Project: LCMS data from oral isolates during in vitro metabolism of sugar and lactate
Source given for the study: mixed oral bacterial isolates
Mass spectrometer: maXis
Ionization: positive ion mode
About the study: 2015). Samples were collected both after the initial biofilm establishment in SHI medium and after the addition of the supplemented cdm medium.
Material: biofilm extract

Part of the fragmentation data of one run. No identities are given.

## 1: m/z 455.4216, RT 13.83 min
100.074|22; 132.094|19; 143.123|33; 156.137|100; 157.138|17; 164.010|20
172.116|17; 187.075|19; 189.127|18; 190.147|17; 199.178|78; 200.185|35
217.188|64; 218.202|20; 260.238|17; 287.200|17; 292.206|20; 300.177|17
320.863|20; 389.144|19; 396.235|19; 414.117|21; 415.310|29; 416.293|21
419.325|17; 453.356|29; 453.427|33; 455.418|25

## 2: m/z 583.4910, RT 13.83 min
134.101|7; 135.103|7; 150.096|7; 150.126|48; 151.128|10; 156.090|7
172.117|10; 177.910|7; 201.125|7; 231.207|7; 240.266|7; 295.215|7
303.201|7; 329.131|7; 379.345|7; 381.868|7; 500.990|7; 539.403|8
543.442|8; 549.321|8; 579.076|7; 580.437|8; 580.482|11; 580.582|9
581.386|12; 581.463|10; 581.514|7; 583.488|100

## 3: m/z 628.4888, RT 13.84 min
150.127|28; 151.149|8; 173.079|22; 234.030|8; 264.264|12; 283.180|9
327.184|8; 329.207|8; 341.172|8; 424.496|9; 560.499|100; 561.501|37
562.505|14; 585.429|10; 585.471|9; 585.490|11; 586.465|9; 591.329|11
591.423|13; 603.421|8; 609.427|15; 625.428|33; 625.513|8; 625.552|8
625.634|12; 626.425|20; 626.535|12; 626.573|17

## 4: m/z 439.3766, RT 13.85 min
109.098|1; 116.050|1; 123.119|1; 143.082|1; 149.098|1; 156.107|1
159.118|1; 174.108|1; 175.076|1; 175.147|1; 187.110|1; 213.174|1
229.193|1; 238.179|1; 243.165|1; 260.242|1; 357.346|1; 372.288|1
396.322|1; 397.353|1; 401.024|2; 419.270|1; 419.329|1; 421.361|1
436.403|1; 437.246|1; 437.355|7; 439.376|100

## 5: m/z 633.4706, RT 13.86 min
117.067|10; 137.135|9; 150.130|22; 151.129|14; 182.065|9; 229.132|10
299.205|10; 328.204|9; 345.205|15; 347.221|10; 359.216|11; 377.181|9
417.255|38; 430.917|12; 432.306|9; 433.395|9; 513.439|15; 514.435|11
562.513|11; 573.443|9; 591.448|12; 620.350|18; 630.457|22; 630.600|16
631.455|85; 631.529|18; 631.596|16; 633.469|100

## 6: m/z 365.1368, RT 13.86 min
111.092|7; 128.104|11; 135.121|12; 157.101|14; 158.963|10; 170.010|13
181.188|11; 185.169|8; 212.201|12; 225.143|10; 226.079|10; 226.951|9
228.227|13; 254.247|9; 256.263|10; 265.044|8; 268.258|7; 285.298|12
294.934|10; 322.972|11; 331.323|15; 341.168|7; 349.850|7; 362.349|9
363.168|10; 363.279|11; 363.346|10; 365.138|100

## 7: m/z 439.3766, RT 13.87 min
89.126|2; 119.085|2; 137.132|3; 156.137|2; 174.145|2; 176.115|2
183.116|3; 184.176|2; 201.158|4; 202.167|2; 216.923|3; 223.141|2
282.283|5; 283.272|2; 287.028|2; 289.288|2; 300.289|2; 307.210|2
316.233|2; 354.976|2; 377.312|2; 401.018|2; 401.270|2; 436.400|2
437.229|3; 437.359|7; 437.397|3; 439.375|100

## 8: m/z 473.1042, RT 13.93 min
96.083|6; 128.146|9; 132.094|7; 135.003|8; 139.134|8; 145.103|7
172.116|16; 200.944|10; 270.977|14; 273.147|6; 310.310|100; 311.310|7
430.303|12; 431.333|7; 433.348|9; 435.328|7; 445.380|9; 451.355|9
452.193|7; 456.418|6; 470.359|6; 470.471|8; 470.928|7; 471.106|32
471.318|20; 471.367|15; 471.474|10; 473.103|34

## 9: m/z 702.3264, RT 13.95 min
136.110|22; 137.114|10; 150.128|51; 184.072|13; 196.116|14; 210.088|10
211.097|11; 278.155|11; 287.142|10; 308.292|10; 310.128|36; 312.131|8
326.074|9; 341.088|12; 342.100|100; 343.103|12; 344.099|9; 365.260|7
377.085|7; 563.532|17; 564.538|12; 699.580|10; 700.454|16; 700.523|8
700.561|11; 700.618|9; 700.661|15; 702.330|98

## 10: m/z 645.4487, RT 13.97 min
136.116|22; 150.128|79; 151.128|15; 156.138|19; 177.120|13; 179.103|13
211.069|13; 281.156|16; 324.219|15; 343.167|13; 343.227|17; 357.199|30
359.221|50; 361.230|20; 392.169|14; 439.135|13; 442.218|14; 489.308|13
513.373|16; 585.472|13; 601.429|16; 642.414|12; 642.470|28; 642.596|18
643.207|14; 643.432|16; 643.495|15; 645.448|100

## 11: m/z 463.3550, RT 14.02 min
116.053|9; 167.994|19; 169.989|10; 172.117|13; 177.043|8; 183.186|10
204.086|10; 211.109|8; 226.944|10; 242.285|16; 267.209|8; 280.140|9
282.959|11; 293.152|9; 295.289|8; 379.402|11; 419.287|12; 419.328|9
421.357|10; 422.247|10; 437.339|9; 446.304|13; 446.346|8; 459.373|9
461.338|100; 461.399|24; 461.482|12; 463.351|90

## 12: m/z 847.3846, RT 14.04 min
150.125|61; 220.092|15; 226.947|16; 263.139|15; 284.179|13; 300.055|19
331.971|14; 406.938|15; 423.208|13; 455.183|75; 456.183|20; 458.178|14
487.154|100; 488.154|43; 490.147|17; 588.516|13; 589.540|13; 675.576|19
707.700|14; 781.507|14; 815.048|16; 843.557|29; 844.583|79; 844.713|15
845.082|41; 845.591|74; 845.687|16; 847.381|71

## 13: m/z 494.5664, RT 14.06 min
95.083|24; 121.098|21; 137.131|30; 156.135|23; 159.121|26; 167.990|21
199.174|20; 218.925|20; 223.162|21; 242.276|24; 249.073|21; 270.221|22
270.316|30; 308.197|20; 309.222|23; 350.278|30; 413.084|20; 449.361|25
453.325|20; 453.358|37; 455.324|68; 456.337|21; 465.402|21; 466.407|21
473.342|21; 473.388|23; 492.342|32; 492.449|100

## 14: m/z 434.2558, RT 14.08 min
95.081|13; 116.049|7; 122.934|7; 134.058|11; 142.128|11; 147.065|9
150.129|8; 158.968|9; 167.992|100; 168.996|20; 169.986|11; 172.114|8
173.131|8; 175.077|8; 184.885|12; 200.119|9; 227.176|9; 227.950|8
255.022|10; 257.724|8; 271.279|10; 349.236|10; 361.330|8; 364.135|10
405.358|9; 431.327|11; 432.362|18; 434.251|53

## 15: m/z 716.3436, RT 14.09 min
150.127|100; 151.131|20; 152.134|8; 156.134|9; 172.112|11; 173.084|6
198.972|6; 211.097|10; 212.107|11; 220.074|6; 324.133|8; 325.143|15
326.060|7; 341.220|6; 356.111|59; 357.107|11; 358.103|9; 359.109|8
359.214|10; 375.112|6; 588.521|13; 597.531|12; 648.554|6; 657.547|12
658.529|6; 713.604|10; 714.427|8; 714.597|8

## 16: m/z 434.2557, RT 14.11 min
107.087|6; 116.055|5; 123.112|4; 124.026|5; 134.999|3; 135.020|4
167.994|68; 168.996|15; 169.985|4; 226.949|4; 239.166|4; 246.232|4
249.261|5; 271.144|4; 295.327|3; 299.229|4; 337.188|4; 354.976|3
378.980|3; 409.343|4; 419.325|6; 419.361|8; 431.345|10; 431.388|3
432.227|4; 432.265|5; 432.358|9; 434.253|100

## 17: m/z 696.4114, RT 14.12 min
130.152|15; 135.103|16; 136.112|24; 150.127|89; 173.074|26; 189.166|15
230.118|16; 243.945|15; 310.322|15; 312.296|15; 414.238|15; 422.275|18
422.321|18; 425.218|15; 459.324|100; 460.330|26; 461.344|16; 588.517|29
631.488|15; 653.583|18; 690.384|17; 692.585|30; 693.440|19; 693.570|15
694.556|27; 694.627|28; 694.710|19; 696.407|25

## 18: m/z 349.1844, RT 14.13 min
149.132|8; 191.034|3; 191.065|5; 255.111|7; 280.184|5; 302.702|5
303.232|4; 309.145|4; 320.148|6; 321.239|7; 333.347|5; 347.101|5
347.164|5; 347.254|3; 349.182|100

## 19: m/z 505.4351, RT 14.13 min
151.956|2; 174.127|2; 196.133|3; 204.085|2; 241.192|2; 247.166|2
256.266|6; 270.315|3; 284.298|3; 310.308|2; 311.326|2; 312.331|3
319.262|2; 421.316|2; 437.254|2; 457.843|2; 460.402|2; 461.335|4
462.339|4; 463.356|11; 464.358|4; 465.366|8; 468.330|2; 502.514|2
503.347|3; 503.387|2; 503.443|3; 505.435|100

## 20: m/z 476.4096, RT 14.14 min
123.114|8; 135.003|10; 147.115|10; 167.988|9; 172.111|15; 191.114|9
195.063|11; 197.943|9; 198.191|11; 216.927|9; 237.130|8; 256.307|8
270.978|10; 310.309|34; 312.208|9; 323.197|10; 420.418|10; 422.387|9
432.335|9; 433.339|22; 434.336|9; 448.354|14; 449.383|10; 461.367|8
473.381|14; 474.311|8; 474.405|30; 476.407|100

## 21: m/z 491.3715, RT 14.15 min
172.113|4; 175.029|4; 182.057|4; 196.112|4; 208.061|5; 208.113|4
216.920|4; 226.947|4; 242.282|6; 265.083|4; 270.277|6; 270.309|4
284.293|4; 309.229|4; 325.333|4; 336.205|5; 447.367|5; 448.271|4
448.352|4; 449.265|4; 449.344|8; 451.353|4; 452.356|6; 453.321|5
488.425|8; 489.427|11; 489.783|4; 491.370|100

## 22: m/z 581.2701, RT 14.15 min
116.052|51; 150.126|61; 158.972|10; 172.115|77; 174.122|9; 205.044|17
263.158|10; 273.150|9; 277.048|10; 279.259|11; 282.280|14; 303.204|9
309.219|9; 369.218|12; 413.256|9; 536.379|10; 564.253|12; 577.539|9
578.414|15; 578.432|9; 578.558|25; 579.316|19; 579.414|19; 579.434|10
579.448|18; 579.475|29; 579.565|14; 581.269|100

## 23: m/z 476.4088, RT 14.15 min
135.004|8; 136.004|9; 159.077|8; 167.992|6; 169.010|8; 195.057|6
210.079|7; 213.124|6; 213.985|8; 270.975|12; 306.213|6; 310.178|7
310.307|22; 312.134|5; 417.322|8; 419.316|9; 432.275|6; 432.352|9
433.330|9; 433.361|6; 435.286|7; 435.353|7; 458.384|6; 473.352|9
473.391|18; 474.096|15; 474.378|21; 476.408|100

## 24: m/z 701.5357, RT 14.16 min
136.110|13; 150.126|57; 156.139|7; 189.166|7; 217.103|44; 218.110|8
220.142|8; 362.939|13; 372.004|8; 420.295|8; 449.265|7; 462.337|12
465.320|8; 474.246|7; 489.290|7; 560.619|8; 563.543|11; 632.474|8
634.407|7; 635.513|10; 643.563|7; 698.433|8; 699.139|7; 699.479|20
699.538|12; 699.654|10; 699.981|18; 701.531|100

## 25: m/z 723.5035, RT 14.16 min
111.082|16; 136.112|20; 137.122|15; 149.113|15; 150.127|100; 151.131|28
164.015|15; 173.076|20; 184.087|16; 240.204|14; 283.160|16; 318.023|20
325.218|14; 358.204|18; 441.248|15; 487.302|16; 555.420|19; 588.536|40
589.533|24; 590.537|19; 655.946|15; 720.640|22; 721.321|14; 721.491|17
721.531|19; 721.551|22; 721.621|14; 723.497|36

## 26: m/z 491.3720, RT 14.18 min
137.132|12; 150.125|13; 167.997|24; 169.986|13; 171.114|14; 172.113|13
203.119|12; 216.922|22; 227.088|14; 242.241|12; 242.285|15; 275.265|13
286.991|20; 310.313|20; 352.891|12; 414.367|13; 444.255|14; 447.355|25
447.366|21; 449.370|18; 463.379|12; 471.351|14; 488.343|12; 488.435|22
489.276|12; 489.355|23; 489.421|42; 491.373|100

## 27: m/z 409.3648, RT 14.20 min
99.112|3; 107.083|7; 119.084|2; 136.009|2; 145.094|2; 171.122|3
186.134|2; 188.078|4; 189.165|2; 200.157|3; 202.170|2; 203.187|3
204.090|3; 225.155|2; 241.186|3; 249.921|2; 264.267|4; 276.038|2
283.240|4; 323.902|3; 325.297|3; 338.277|2; 349.277|4; 365.328|2
366.341|3; 407.280|3; 407.352|9; 409.364|100

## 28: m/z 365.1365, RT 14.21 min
90.975|18; 111.113|17; 124.043|16; 130.159|36; 158.102|20; 158.966|15
159.007|14; 180.171|11; 186.186|18; 200.197|12; 208.202|19; 226.954|42
227.956|11; 250.170|13; 255.206|14; 256.264|38; 265.082|16; 277.081|21
297.163|11; 308.131|14; 308.264|13; 312.326|30; 334.157|18; 337.107|15
361.984|14; 362.291|14; 363.193|18; 365.135|100

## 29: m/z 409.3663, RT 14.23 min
130.159|3; 133.098|4; 134.092|6; 135.003|7; 135.114|4; 147.117|4
189.163|4; 199.148|4; 204.096|3; 215.177|3; 230.200|4; 234.242|4
250.922|3; 255.212|4; 263.129|3; 264.267|4; 270.230|4; 270.970|4
271.235|4; 322.263|4; 324.272|3; 337.283|3; 366.321|11; 366.912|4
382.245|4; 394.398|4; 407.360|16; 409.364|100

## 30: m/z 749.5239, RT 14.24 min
116.054|22; 136.112|50; 150.127|100; 172.117|21; 235.093|24; 238.167|16
328.030|19; 465.248|15; 465.283|16; 471.094|17; 474.940|18; 482.257|21
679.602|16; 704.564|16; 709.378|71; 709.592|15; 710.212|19; 710.380|54
711.373|74; 745.559|24; 745.581|21; 745.594|28; 746.558|49; 746.635|17
747.299|19; 747.555|49; 747.662|20; 749.527|70

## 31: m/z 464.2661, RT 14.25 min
147.110|4; 167.993|100; 168.998|12; 169.991|6; 171.114|5; 175.076|5
196.110|4; 215.256|5; 225.164|4; 226.944|7; 242.279|8; 257.226|4
269.230|4; 299.263|6; 305.211|5; 368.395|4; 402.335|4; 421.341|6
426.376|4; 445.357|5; 447.356|4; 461.269|4; 461.379|5; 462.266|4
462.343|5; 462.404|13; 462.475|4; 464.260|22

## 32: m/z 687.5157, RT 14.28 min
150.128|56; 151.133|16; 266.972|8; 270.977|10; 276.062|9; 281.168|9
293.187|11; 309.226|8; 325.236|9; 377.192|8; 482.075|8; 485.174|8
492.553|8; 546.446|8; 603.557|8; 619.525|100; 620.534|65; 621.537|11
627.568|11; 629.545|8; 655.436|10; 663.106|10; 683.615|10; 684.437|8
685.444|12; 685.525|8; 685.577|10; 685.645|11

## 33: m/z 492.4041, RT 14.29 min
128.103|5; 136.006|4; 150.128|10; 150.963|4; 167.992|9; 172.126|5
179.171|4; 187.143|5; 193.105|5; 196.130|8; 206.100|5; 217.202|5
226.947|5; 242.283|5; 249.076|5; 256.265|6; 263.087|6; 310.309|21
311.312|14; 448.383|5; 449.379|5; 453.354|5; 455.334|7; 461.401|5
489.414|8; 490.335|12; 490.442|13; 492.401|100

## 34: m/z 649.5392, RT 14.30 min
150.126|31; 177.165|4; 215.183|5; 226.954|4; 264.268|6; 265.250|7
283.257|4; 323.251|15; 324.259|5; 327.282|4; 359.219|5; 360.224|5
361.227|10; 362.234|4; 431.260|5; 479.422|6; 562.387|4; 578.860|4
611.444|11; 611.534|5; 634.600|5; 646.438|8; 646.501|7; 646.627|12
647.464|20; 647.522|18; 647.630|16; 649.535|100

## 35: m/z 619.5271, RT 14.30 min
135.103|10; 136.111|16; 150.127|87; 172.117|19; 177.121|10; 225.932|12
267.945|15; 269.942|17; 282.283|15; 290.934|10; 291.941|12; 315.180|10
353.958|11; 357.199|11; 413.973|12; 455.984|17; 461.901|10; 477.991|15
519.401|11; 540.002|15; 558.017|16; 599.476|11; 616.484|24; 616.564|64
617.456|37; 617.489|63; 617.559|69; 619.521|100

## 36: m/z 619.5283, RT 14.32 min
95.082|14; 122.094|13; 136.113|18; 150.127|94; 151.137|14; 167.069|13
173.081|26; 212.915|13; 231.000|13; 310.995|16; 321.164|14; 393.973|20
395.966|15; 436.004|13; 455.981|15; 475.985|23; 477.991|26; 478.962|13
540.005|43; 558.015|30; 581.469|15; 599.433|17; 616.473|26; 616.564|48
617.396|19; 617.471|67; 617.562|51; 619.529|100

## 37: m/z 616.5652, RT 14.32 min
116.050|12; 122.096|10; 131.087|10; 135.105|10; 148.023|12; 149.030|11
150.128|88; 167.995|17; 193.186|10; 231.112|10; 239.200|10; 256.071|12
294.225|10; 310.316|10; 312.324|19; 313.334|16; 329.212|14; 332.188|11
403.345|10; 515.460|10; 557.448|13; 569.584|10; 573.460|13; 613.401|15
613.464|89; 613.529|13; 614.461|100; 616.564|96

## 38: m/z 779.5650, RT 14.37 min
99.045|5; 136.119|5; 145.046|6; 150.128|14; 172.113|5; 184.075|12
189.142|4; 217.105|8; 238.056|4; 265.955|4; 284.099|4; 287.230|4
313.273|6; 339.286|6; 459.373|4; 471.108|6; 475.330|5; 497.310|14
505.426|6; 523.322|12; 543.139|4; 735.577|7; 775.530|4; 776.226|6
776.556|10; 777.464|4; 777.534|14; 779.562|100

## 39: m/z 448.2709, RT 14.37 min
116.053|8; 135.003|13; 147.117|10; 165.128|7; 167.993|83; 168.995|20
169.991|9; 171.117|8; 184.887|11; 195.995|9; 250.255|8; 260.103|8
282.280|9; 283.184|8; 310.999|10; 373.195|8; 379.108|7; 381.297|8
382.296|10; 395.312|7; 404.318|8; 407.345|7; 421.283|7; 445.342|14
445.451|14; 446.320|10; 446.378|17; 448.270|100

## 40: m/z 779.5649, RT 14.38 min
135.114|3; 136.110|5; 143.142|3; 150.128|15; 164.007|3; 184.072|7
199.958|2; 217.102|2; 226.951|3; 313.275|6; 329.239|3; 339.288|3
345.242|3; 472.112|3; 497.307|14; 498.313|3; 523.322|9; 524.332|3
617.515|5; 701.272|2; 717.519|2; 775.530|4; 776.535|3; 776.570|3
777.518|5; 777.556|6; 777.599|5; 779.564|100

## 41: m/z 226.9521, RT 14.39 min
100.115|100; 114.099|84; 124.121|51; 128.147|81; 137.081|67; 158.962|54
172.116|75; 184.207|78; 186.207|78; 210.115|67; 211.116|76; 225.146|52

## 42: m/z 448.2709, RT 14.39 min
133.070|12; 135.008|11; 167.054|11; 167.993|63; 168.998|20; 169.992|9
173.096|9; 208.119|12; 226.950|13; 237.053|10; 255.216|9; 282.283|8
294.951|9; 300.228|10; 303.239|10; 334.944|10; 352.255|10; 355.164|10
376.308|9; 378.318|8; 381.296|13; 407.316|10; 408.341|9; 445.343|23
446.271|10; 446.344|15; 446.374|19; 448.271|100

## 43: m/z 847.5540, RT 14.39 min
134.099|7; 135.104|8; 136.118|7; 138.141|7; 150.128|82; 151.132|28
152.146|9; 172.120|8; 226.956|14; 259.103|7; 282.076|7; 357.199|7
497.310|14; 523.329|14; 612.425|8; 613.341|7; 775.705|7; 779.564|100
780.569|65; 781.574|11; 781.658|9; 788.524|7; 843.667|9; 844.669|10
844.688|8; 845.622|14; 845.673|18; 847.563|11

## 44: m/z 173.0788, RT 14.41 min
132.090|4; 144.060|8; 149.113|7; 158.096|8; 159.105|5; 160.097|9
171.086|5; 173.079|100

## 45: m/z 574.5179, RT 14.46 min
115.058|9; 133.102|9; 134.099|7; 135.114|9; 150.128|84; 151.128|21
165.148|8; 167.993|7; 172.113|15; 198.130|7; 217.126|7; 271.022|7
283.254|8; 287.162|7; 303.194|7; 305.238|7; 342.736|7; 348.296|8
395.332|9; 527.464|7; 533.477|8; 535.381|8; 536.240|9; 571.432|7
572.326|8; 572.451|7; 572.522|18; 574.516|100

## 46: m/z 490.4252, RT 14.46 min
93.065|6; 95.086|7; 132.055|6; 150.123|6; 159.105|6; 167.989|11
177.051|10; 188.097|6; 195.058|17; 206.117|7; 214.157|8; 216.917|8
239.181|7; 252.960|7; 254.186|6; 283.133|6; 324.342|9; 352.894|6
413.379|9; 423.369|7; 424.372|6; 445.396|6; 447.358|19; 448.365|14
487.350|6; 488.422|26; 488.455|6; 490.424|100

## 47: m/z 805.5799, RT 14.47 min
123.105|5; 146.979|10; 150.128|63; 151.130|9; 172.116|7; 174.114|6
184.073|13; 217.102|15; 226.949|9; 339.282|5; 373.237|5; 398.245|7
523.326|17; 524.319|8; 621.477|7; 625.513|5; 681.595|6; 750.505|5
765.577|6; 801.555|6; 801.662|5; 802.298|6; 802.504|6; 802.546|5
803.613|5; 803.658|8; 803.755|5; 805.576|100

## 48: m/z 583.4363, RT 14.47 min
134.098|8; 135.103|12; 136.112|8; 137.113|7; 150.127|100; 151.132|18
164.145|8; 252.879|9; 282.233|9; 282.282|7; 317.210|6; 322.256|8
337.239|6; 343.311|13; 362.927|7; 447.894|7; 469.309|6; 483.343|15
535.477|7; 540.331|7; 544.542|9; 545.374|7; 580.421|9; 580.574|7
581.280|11; 581.448|44; 581.489|21; 583.435|37

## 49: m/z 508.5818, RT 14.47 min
109.102|7; 121.097|8; 152.131|7; 178.125|8; 199.181|12; 211.208|8
216.915|7; 242.247|7; 244.223|8; 252.878|7; 254.094|8; 254.244|22
256.313|10; 257.305|11; 270.312|9; 272.256|10; 282.275|19; 284.294|7
300.289|12; 328.323|7; 382.264|8; 465.373|12; 469.184|10; 469.352|19
471.357|10; 478.276|9; 506.469|30; 508.579|100

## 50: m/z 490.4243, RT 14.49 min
150.130|12; 158.962|8; 164.104|6; 175.147|12; 179.141|10; 195.052|8
200.949|10; 205.126|9; 216.921|9; 218.916|11; 226.165|8; 229.192|9
310.329|8; 324.319|13; 336.968|7; 343.790|7; 352.801|12; 355.152|11
380.329|7; 446.347|9; 447.357|27; 449.374|9; 455.266|8; 465.411|8
487.409|15; 487.904|9; 488.415|20; 490.423|100

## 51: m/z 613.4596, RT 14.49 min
135.102|12; 137.116|7; 148.023|6; 150.126|100; 151.130|20; 173.080|8
189.138|6; 200.955|7; 203.179|6; 257.149|8; 267.167|7; 309.298|7
312.322|7; 331.228|6; 379.340|6; 500.393|7; 512.394|6; 569.449|7
570.435|6; 573.495|6; 574.525|7; 579.391|6; 590.984|7; 609.769|8
611.302|7; 611.437|24; 611.514|7; 613.459|58

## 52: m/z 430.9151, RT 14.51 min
117.056|8; 122.026|9; 133.089|21; 135.105|8; 147.105|16; 148.113|38
149.116|9; 150.135|10; 151.127|8; 152.016|8; 153.130|10; 158.961|27
158.999|6; 166.124|11; 204.170|6; 215.078|7; 226.951|100; 227.965|8
294.935|9; 301.087|7; 302.166|7; 311.295|29; 312.297|15; 362.916|7
390.358|8; 393.316|7; 429.322|12; 429.360|7
